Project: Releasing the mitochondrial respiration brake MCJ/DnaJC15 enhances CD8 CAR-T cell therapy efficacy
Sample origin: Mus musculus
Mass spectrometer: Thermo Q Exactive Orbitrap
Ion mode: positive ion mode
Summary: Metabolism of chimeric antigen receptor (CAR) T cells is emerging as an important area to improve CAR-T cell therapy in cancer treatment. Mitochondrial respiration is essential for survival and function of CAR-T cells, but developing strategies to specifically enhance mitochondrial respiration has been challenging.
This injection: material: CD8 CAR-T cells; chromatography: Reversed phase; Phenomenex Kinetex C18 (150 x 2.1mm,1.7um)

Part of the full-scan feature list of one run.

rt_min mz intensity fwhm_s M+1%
0.66 255.101 1.6e5 1 -
0.66 235.980 1.3e5 3 -
0.66 302.939 1.3e5 1 -
0.66 463.133 1.1e5 1 -
0.66 113.071 7.2e4 2 -
0.67 258.110 1.2e6 2 8
0.67 385.175 1.1e6 2 16
0.67 205.068 8.2e5 2 -
0.67 120.066 5.4e5 2 -
0.67 577.967 5.3e5 3 15
0.67 201.087 4.9e5 2 -
0.67 142.026 3.9e5 2 -
0.67 106.086 3.4e5 2 -
0.67 323.011 3.3e5 2 -
0.67 234.952 3.0e5 2 -
0.67 280.984 2.6e5 2 -
0.67 119.086 2.4e5 1 -
0.67 102.055 2.4e5 3 -
0.67 386.159 2.2e5 1 -
0.67 215.967 2.1e5 2 -
0.67 258.967 2.1e5 2 -
0.67 181.986 2.0e5 2 -
0.67 259.965 1.7e5 2 -
0.67 76.039 1.7e5 3 -
0.67 322.999 1.6e5 1 -
0.67 457.029 1.5e5 1 -
0.67 205.029 1.2e5 2 -
0.67 199.000 1.0e5 2 -
0.67 262.946 9.9e4 1 -
0.67 174.985 9.7e4 3 -
0.67 131.118 9.5e4 4 -
0.67 88.039 9.3e4 2 -
0.67 241.093 9.2e4 1 -
0.67 189.014 8.6e4 2 -
0.67 222.001 7.9e4 2 -
0.67 407.074 7.2e4 1 -
0.67 252.962 6.8e4 1 -
0.67 175.090 6.0e4 64 -
0.67 332.929 5.9e4 2 -
0.67 86.060 5.6e4 1 -
0.67 370.175 9.9e5 1 -
0.67 199.997 8.4e5 2 -
0.67 301.017 7.5e5 2 -
0.67 214.051 6.4e5 2 13
0.67 549.972 5.8e5 3 14
0.67 84.045 5.1e5 8 -
0.67 319.027 4.5e5 2 -
0.67 427.095 4.0e5 2 -
0.67 227.125 2.8e5 1 -
0.67 370.164 2.4e5 1 -
0.67 337.934 2.2e5 2 -
0.67 264.995 2.1e5 2 -
0.67 145.050 2.0e5 64 -
0.67 275.978 2.0e5 2 -
0.67 176.103 1.8e5 2 -
0.67 267.952 1.7e5 1 -
0.67 166.053 1.7e5 2 -
0.67 236.939 1.7e5 2 -
0.67 146.118 1.6e5 2 -
0.67 355.945 1.5e5 2 -
0.67 245.968 1.4e5 2 -
0.67 187.018 1.3e5 2 -
0.67 233.982 1.3e5 2 -
0.67 243.046 1.2e5 2 -
0.67 265.023 1.2e5 2 -
0.67 159.076 1.0e5 2 -
0.67 271.227 1.0e5 78 -
0.67 223.013 1.0e5 2 -
0.67 311.001 9.9e4 2 -
0.67 606.921 8.9e4 2 -
0.67 144.066 7.7e4 20 -
0.67 249.072 7.5e4 1 -
0.67 103.039 6.6e4 10 -
0.67 314.918 6.5e4 1 -
0.67 88.076 6.0e4 2 -
0.67 221.017 5.9e4 2 -
0.67 156.974 5.3e4 2 -
0.67 289.966 4.2e4 4 -
0.68 385.092 5.0e5 2 15
0.68 127.039 2.2e5 28 -
0.68 277.967 1.7e5 3 -
0.68 233.024 1.0e5 3 -
0.68 712.025 9.1e4 2 -
0.68 183.086 8.5e4 2 -
0.68 259.957 8.1e4 3 -
0.68 85.042 7.5e4 16 -
0.68 129.066 6.2e4 2 -
0.68 325.113 5.6e4 1 -
0.68 95.086 4.1e4 2 -
0.68 102.092 3.9e4 8 -
0.68 310.113 3.9e4 3 -
0.68 112.062 5.9e5 2 -
0.68 251.034 4.4e5 3 -
0.68 119.086 3.0e5 6 -
0.68 629.938 9.0e4 2 -
0.68 412.895 6.7e4 2 -
0.68 122.027 6.6e4 2 -
0.68 204.086 6.4e4 3 -
0.68 380.983 6.3e4 2 -
0.68 215.049 6.0e4 1 -
0.68 371.101 5.2e4 22 -
0.68 117.055 4.6e4 5 -
0.68 83.086 4.2e4 13 -
0.68 225.016 3.9e4 2 -
0.68 483.069 3.8e4 1 -
0.69 121.065 2.5e5 63 -
0.69 113.000 2.2e5 3 -
0.69 283.263 1.2e5 65 28
0.69 70.065 1.1e5 2 -
0.69 303.006 8.1e4 2 -
0.69 324.059 7.9e4 2 -
0.69 518.296 7.1e4 2 -
0.69 301.474 6.6e4 4 -
0.69 261.952 6.4e4 2 -
0.69 299.258 6.2e4 18 -
0.69 282.946 5.4e4 3 -
0.69 565.967 5.3e4 5 -
0.69 381.986 5.0e4 4 -
0.69 272.943 4.9e4 2 -
0.69 279.963 4.7e4 2 -
0.69 269.247 4.4e4 13 -
0.69 244.085 4.0e4 2 -
0.69 159.051 7.4e4 2 -
0.69 140.011 7.3e4 3 -
0.69 124.039 6.4e4 23 -
0.69 127.076 4.2e4 24 -
0.69 275.489 4.2e4 1 -
0.69 334.918 3.9e4 2 -
0.70 264.936 7.5e4 3 -
0.70 121.072 7.2e4 2 -
0.70 343.212 2.4e5 86 -
0.70 264.057 1.2e5 2 -
0.70 266.054 4.3e4 2 -
0.70 157.086 4.1e4 21 -
0.71 346.009 2.7e5 5 -
0.71 229.118 1.3e5 3 -
0.71 163.018 4.6e4 3 -
0.71 175.108 4.2e4 3 -
0.71 246.091 3.2e5 3 -
0.71 227.985 1.6e5 8 -
0.71 223.064 6.9e4 63 -
0.71 144.102 5.5e4 4 -
0.71 199.990 3.1e5 5 -
0.71 161.006 2.5e5 7 -
0.71 280.007 1.1e5 2 -
0.71 261.996 1.0e5 2 -
0.71 230.096 7.5e4 2 -
0.71 163.003 7.1e4 4 -
0.71 137.990 5.2e4 2 -
0.71 245.083 3.9e4 2 -
0.71 198.089 3.7e4 4 -
0.72 147.974 6.7e4 7 -
0.72 317.056 5.7e4 5 -
0.72 252.012 5.2e4 2 -
0.72 256.940 4.9e4 4 -
0.72 303.023 3.8e4 2 -
0.72 118.123 2.3e5 2 -
0.72 268.086 1.1e5 2 19
0.72 165.985 7.1e4 6 -
0.73 181.979 1.5e5 10 -
0.73 204.969 7.7e4 5 -
0.73 229.907 7.2e4 9 -
0.73 214.953 4.1e4 9 -
0.73 201.986 1.4e5 9 -
0.73 176.927 7.3e4 9 -
0.75 174.957 1.3e5 9 -
0.75 222.961 1.2e5 12 -
0.75 170.961 5.0e4 9 -
0.75 274.932 4.3e4 9 -
0.75 228.899 3.7e4 7 -
0.75 178.144 7.8e5 2 8
0.75 99.014 5.7e4 1 -
0.75 159.113 5.5e4 7 -
0.75 449.294 3.8e4 11 -
0.76 89.507 1.1e6 2 -
0.76 149.940 9.9e4 9 -
0.76 300.084 8.7e4 5 -
0.76 240.927 7.3e4 7 -
0.76 231.971 4.5e4 7 -
0.76 249.938 4.1e4 9 -
0.76 172.956 8.3e5 12 5
0.76 160.133 2.2e5 2 -
0.76 212.932 5.3e4 6 -
0.76 163.003 5.2e4 2 -
0.76 148.933 4.2e4 7 -
0.77 448.291 1.6e5 9 -
0.77 189.959 1.3e5 7 -
0.77 265.909 7.8e4 6 -
0.77 133.927 6.7e4 10 -
0.77 166.943 4.6e4 8 -
0.77 191.956 4.1e4 8 -
0.77 348.070 4.7e5 2 12
0.77 146.118 2.3e5 3 8
0.77 307.083 6.9e4 1 -
0.77 157.998 6.1e4 5 -
0.77 250.956 6.0e4 13 -
0.78 73.028 1.4e5 6 -
0.78 136.062 1.2e5 16 -
0.78 90.008 9.4e4 2 -
0.78 204.969 5.5e4 4 -
0.78 131.930 2.1e5 10 -
0.78 664.117 9.6e4 4 -
0.78 110.522 5.8e4 2 -
0.78 176.952 4.5e4 5 -
0.79 308.091 5.3e5 2 9
0.79 72.081 1.6e5 4 -
0.79 146.092 3.7e4 1 -
0.80 210.933 5.8e4 12 -
0.80 90.008 1.4e5 2 -
0.80 372.545 8.4e4 5 -
0.80 144.043 8.1e4 8 -
0.80 90.006 3.8e4 8 -
0.80 119.086 2.8e5 57 -
0.80 130.086 1.1e5 4 -
0.80 194.966 6.6e4 12 -
0.81 200.013 2.1e5 5 -
0.81 125.003 1.4e5 9 -
0.81 166.053 5.3e4 3 -
0.81 145.035 1.1e6 9 -
0.81 238.928 1.1e5 12 -
0.81 110.522 9.0e4 2 -
0.81 218.984 6.7e4 11 -
0.81 195.968 6.3e4 15 -
0.81 174.014 4.2e4 5 -
0.82 332.562 8.2e5 4 24
0.82 177.958 7.0e4 13 -
0.82 134.987 5.3e4 11 -
0.82 608.089 5.2e4 5 -
0.82 344.541 4.8e4 4 -
0.82 148.019 7.8e5 35 -
0.82 122.019 2.6e5 9 -
0.82 193.930 1.1e5 11 -
0.82 82.022 7.6e4 3 -
0.82 86.097 7.3e4 2 -
0.82 131.011 6.5e4 23 -
0.82 211.941 5.0e4 8 -
0.82 187.960 4.9e4 5 -
0.82 542.069 4.8e4 4 -
0.83 132.004 7.5e5 50 -
0.83 198.025 4.3e5 2 -
0.83 234.957 7.6e4 9 -
0.83 200.021 4.5e4 2 -
0.83 199.029 3.8e5 9 -
0.83 106.992 2.6e5 8 -
0.83 159.000 4.2e4 8 -
0.84 102.013 3.1e5 8 -
0.84 183.988 5.2e4 2 -
0.84 112.520 3.7e4 2 -
0.84 171.034 1.8e5 9 -
0.84 177.017 6.0e4 14 -
0.84 150.014 8.2e5 51 -
0.85 343.605 7.4e4 7 -
0.85 116.976 9.9e4 8 -
0.85 157.999 8.7e4 6 -
0.85 364.065 8.0e4 3 -
0.85 83.039 4.0e4 5 -
0.86 182.985 8.2e5 4 -
0.86 102.034 7.8e5 8 -
0.86 139.050 5.7e5 3 5
0.86 338.102 2.5e5 2 -
0.86 193.989 5.1e4 43 -
0.86 161.050 5.0e4 8 -
0.86 168.065 4.0e4 4 -
0.86 91.025 4.1e4 3 -
0.87 349.054 4.4e4 3 -
0.87 181.986 4.1e4 6 -
0.87 114.972 1.7e5 56 -
0.87 184.961 7.9e4 56 -
0.87 157.999 7.8e4 4 -
0.87 230.037 5.8e4 2 -
0.88 158.117 2.5e5 2 -
0.88 247.943 8.7e4 9 -
0.88 355.612 6.7e4 3 -
0.88 134.118 6.6e4 2 -
0.88 184.969 6.2e4 7 -
0.88 349.609 5.4e4 7 -
0.88 110.009 4.8e4 53 -
0.89 247.140 5.9e4 2 -
0.89 135.081 5.4e4 25 -
0.89 74.531 4.7e4 5 -
0.89 286.140 3.7e4 1 -
0.89 90.009 1.7e5 6 -
0.89 231.098 8.6e4 2 -
0.89 147.023 4.6e4 4 -
0.89 182.985 9.8e5 3 6
0.89 169.036 9.4e5 1 4
0.89 193.029 3.3e5 1 -
0.89 330.073 3.1e5 1 -
0.89 309.089 2.0e5 1 -
0.89 130.049 2.0e5 1 -
0.89 278.572 2.0e5 1 -
0.89 350.060 1.7e5 1 -
0.89 179.048 1.6e5 1 -
0.89 232.129 6.0e4 1 -
0.89 217.003 5.8e4 2 -
0.90 141.959 1.1e6 9 -
0.90 613.160 9.5e5 1 -
0.90 137.046 5.5e5 1 -
0.90 104.053 5.4e5 1 -
0.90 319.062 5.0e5 1 -
0.90 152.071 2.3e5 1 -
0.90 229.155 2.2e5 1 -
0.90 236.059 1.4e5 1 -
0.90 334.043 1.3e5 1 -
0.90 151.018 1.1e5 1 -
0.90 187.108 1.1e5 1 -
0.90 128.951 1.1e5 2 -
0.90 408.107 9.6e4 1 -
0.90 148.043 9.5e4 1 -
0.90 247.129 9.4e4 1 -
0.90 352.081 8.1e4 1 -
0.90 113.035 8.0e4 2 -
0.90 310.176 7.5e4 1 -
0.90 88.023 6.8e4 10 -
0.90 160.097 6.3e4 2 -
0.90 186.076 6.1e4 2 -
0.90 96.961 5.3e4 11 -
0.90 224.128 4.4e4 4 -
0.90 268.104 1.0e6 1 11
0.90 139.050 9.0e5 1 -
0.90 129.052 8.1e5 1 -
0.90 259.093 7.4e5 1 -
0.90 84.045 6.2e5 2 -
0.90 319.072 4.4e5 1 -
0.90 179.013 4.3e5 1 -
0.90 229.975 4.2e5 1 -
0.90 133.515 4.0e5 1 -
0.90 140.987 3.5e5 1 -
0.90 207.008 3.4e5 1 -
0.90 161.003 3.3e5 1 -
0.90 230.982 3.1e5 1 -
0.90 218.024 3.0e5 1 -
0.90 248.149 2.7e5 1 -
0.90 147.044 2.7e5 1 -
0.90 271.001 2.6e5 1 -
0.90 356.111 2.5e5 1 -
0.90 74.096 2.5e5 2 -
0.90 156.024 2.4e5 1 -
0.90 87.081 2.2e5 20 -
0.90 146.042 2.2e5 1 -
0.90 137.988 2.2e5 2 -
0.90 321.067 1.9e5 1 -
0.90 356.147 1.8e5 1 -
0.90 260.972 1.8e5 1 -
0.90 166.053 1.7e5 1 -
0.90 159.028 1.7e5 1 -
0.90 194.040 1.6e5 1 -
0.90 84.081 1.4e5 40 -
0.90 111.531 1.4e5 1 -
0.90 241.155 1.2e5 1 -
0.90 224.996 1.2e5 1 -
0.90 173.081 1.2e5 1 -
0.90 228.996 1.1e5 2 -
0.90 158.019 1.1e5 1 -
0.90 100.023 1.1e5 1 -
0.90 135.003 1.1e5 1 -
0.90 184.018 1.0e5 2 -
0.90 326.056 9.9e4 1 -
0.90 158.154 9.3e4 2 -
0.90 126.545 9.2e4 1 -
0.90 214.002 9.0e4 1 -
0.90 194.118 8.5e4 7 -
0.90 143.082 7.9e4 1 -
0.90 131.047 7.5e4 1 -
0.90 209.023 7.0e4 1 -
0.90 243.006 6.8e4 1 -
0.90 138.053 6.1e4 1 -
0.90 186.993 6.0e4 2 -
0.90 252.011 5.9e4 1 -
0.90 215.016 5.3e4 1 -
0.90 281.248 5.3e4 14 -
0.90 115.039 4.5e4 63 -
0.90 261.088 4.3e4 1 -
0.90 111.044 3.9e4 18 -
0.90 149.022 3.7e4 8 -
0.91 136.076 4.3e5 2 -
0.91 236.035 2.3e5 1 -
0.91 246.019 1.9e5 1 -
0.91 231.056 1.7e5 1 -
0.91 246.977 1.7e5 1 -
0.91 190.029 1.5e5 2 -
0.91 208.040 1.4e5 1 -
0.91 233.051 1.1e5 1 -
0.91 274.972 8.9e4 1 -
0.91 238.030 8.4e4 1 -
0.91 119.049 7.7e4 1 -
0.91 128.071 6.3e4 29 -
0.91 262.969 4.9e4 1 -
0.91 84.960 4.1e4 34 -
0.91 198.087 6.0e5 2 7
0.92 361.222 1.3e5 87 -
0.92 209.974 7.1e4 5 -
0.92 187.960 5.5e4 11 -
0.92 162.034 4.3e4 2 -
0.92 99.512 1.1e6 11 -
0.92 172.018 5.3e5 3 6
0.92 330.060 3.1e5 2 11
0.92 172.977 2.9e5 4 -
0.92 200.972 2.3e5 55 -
0.92 255.232 1.3e5 67 -
